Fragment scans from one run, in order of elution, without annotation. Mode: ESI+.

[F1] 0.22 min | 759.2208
504.099 (12), 696.977 (12), 697.761 (12), 715.726 (12), 728.719 (6), 728.811 (6), 729.681 (6), 737.307 (6), 759.213 (55), 759.224 (100)

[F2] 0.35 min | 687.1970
163.147 (5), 687.198 (100)

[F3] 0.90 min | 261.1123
57.074 (4), 187.146 (4), 188.148 (4), 200.964 (4), 200.978 (9), 203.117 (4), 216.878 (4), 261.109 (100), 261.116 (73)

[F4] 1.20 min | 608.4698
283.178 (17), 563.410 (11), 564.802 (5), 564.843 (5), 577.766 (5), 578.259 (5), 586.329 (5), 590.878 (5), 591.345 (11), 608.471 (100)

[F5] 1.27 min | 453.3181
59.060 (6), 150.041 (3), 323.123 (3), 353.144 (3), 366.223 (3), 391.034 (3), 400.189 (3), 408.976 (3), 453.314 (100), 453.323 (100)

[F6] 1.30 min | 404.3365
263.228 (25), 263.234 (30), 263.239 (35), 281.243 (40), 281.250 (55), 387.297 (35), 387.302 (50), 387.311 (90), 404.333 (90), 404.341 (100)

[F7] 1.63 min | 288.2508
60.067 (14), 271.247 (28), 271.256 (86), 271.261 (72), 271.265 (72), 271.270 (100), 288.250 (72)

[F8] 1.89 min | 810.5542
104.101 (5), 149.103 (5), 177.115 (5), 335.251 (5), 646.956 (5), 686.709 (5), 686.905 (11), 748.977 (11), 810.549 (99), 810.561 (100)

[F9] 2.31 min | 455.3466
373.202 (37), 373.211 (52), 455.347 (100)

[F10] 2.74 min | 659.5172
59.064 (5), 236.065 (5), 659.514 (100), 659.522 (55)

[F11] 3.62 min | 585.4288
59.063 (5), 379.264 (10), 549.419 (5), 567.415 (10), 567.425 (16), 569.169 (5), 576.921 (5), 581.144 (5), 585.430 (100), 585.437 (84)

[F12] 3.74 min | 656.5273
133.086 (3), 639.357 (5), 656.526 (100), 656.533 (75)

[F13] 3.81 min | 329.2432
98.985 (100), 174.988 (58), 174.993 (86), 176.987 (44), 250.998 (100), 251.002 (86), 252.989 (86), 252.996 (100), 329.243 (44)

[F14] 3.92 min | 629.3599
197.228 (6), 547.355 (31), 569.331 (12), 629.356 (100), 629.363 (87)

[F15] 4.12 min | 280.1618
149.019 (44), 149.022 (100), 150.026 (97), 205.081 (12), 206.086 (38), 206.090 (45), 280.161 (78)

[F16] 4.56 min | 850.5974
161.132 (4), 788.845 (8), 850.588 (100), 850.597 (75), 850.605 (75)

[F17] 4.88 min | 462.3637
341.016 (20), 429.079 (25), 429.085 (25), 429.091 (20), 429.100 (20), 445.098 (20), 445.110 (100), 445.116 (80), 445.121 (70), 445.157 (20)

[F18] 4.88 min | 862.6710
348.247 (3), 779.855 (3), 780.372 (3), 782.781 (3), 800.851 (7), 862.667 (100)

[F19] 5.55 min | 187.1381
55.054 (12), 88.022 (24), 97.067 (12), 104.990 (12), 145.092 (24), 145.095 (38), 169.968 (12), 187.140 (100)

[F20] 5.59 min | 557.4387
59.062 (5), 548.899 (10), 557.433 (99), 557.443 (100)

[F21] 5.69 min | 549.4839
540.882 (13), 540.908 (20), 549.476 (80), 549.482 (100), 549.489 (87)

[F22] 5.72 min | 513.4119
133.087 (5), 432.526 (5), 451.218 (5), 453.189 (5), 504.861 (11), 513.405 (100), 513.418 (94)

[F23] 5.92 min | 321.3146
55.057 (3), 216.980 (7), 238.152 (7), 303.302 (7), 321.311 (100), 321.316 (82)

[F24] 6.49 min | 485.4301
59.059 (12), 59.065 (18), 485.426 (67), 485.433 (100)

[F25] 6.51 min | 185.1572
58.072 (20), 84.079 (39), 84.085 (61), 185.158 (100)

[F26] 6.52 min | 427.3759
88.106 (5), 185.114 (47), 203.127 (10), 297.240 (16), 297.253 (16), 315.243 (10), 427.372 (47), 427.378 (100)

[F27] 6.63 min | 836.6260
125.133 (4), 836.618 (64), 836.631 (100)

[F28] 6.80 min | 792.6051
245.222 (11), 263.239 (11), 281.248 (17), 561.497 (11), 784.122 (11), 792.600 (95), 792.608 (100)

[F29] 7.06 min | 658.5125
239.145 (11), 497.384 (34), 497.400 (45), 658.507 (100), 658.514 (100)

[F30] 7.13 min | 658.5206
105.030 (4), 497.365 (13), 497.374 (30), 497.381 (30), 497.390 (35), 641.497 (8), 658.514 (78), 658.521 (100), 658.528 (53)

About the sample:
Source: Homo sapiens
Preparation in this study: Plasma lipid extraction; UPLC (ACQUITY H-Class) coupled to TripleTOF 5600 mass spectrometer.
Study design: Plasma lipidomics of women with cervical intraepithelial neoplasia grades 1 and 2/3, cervical cancer, and healthy controls. The study asks how plasma lipids change along progression from normal to precancer to cancer.
Sample: material: plasma; clinical group: cervical cancer
Data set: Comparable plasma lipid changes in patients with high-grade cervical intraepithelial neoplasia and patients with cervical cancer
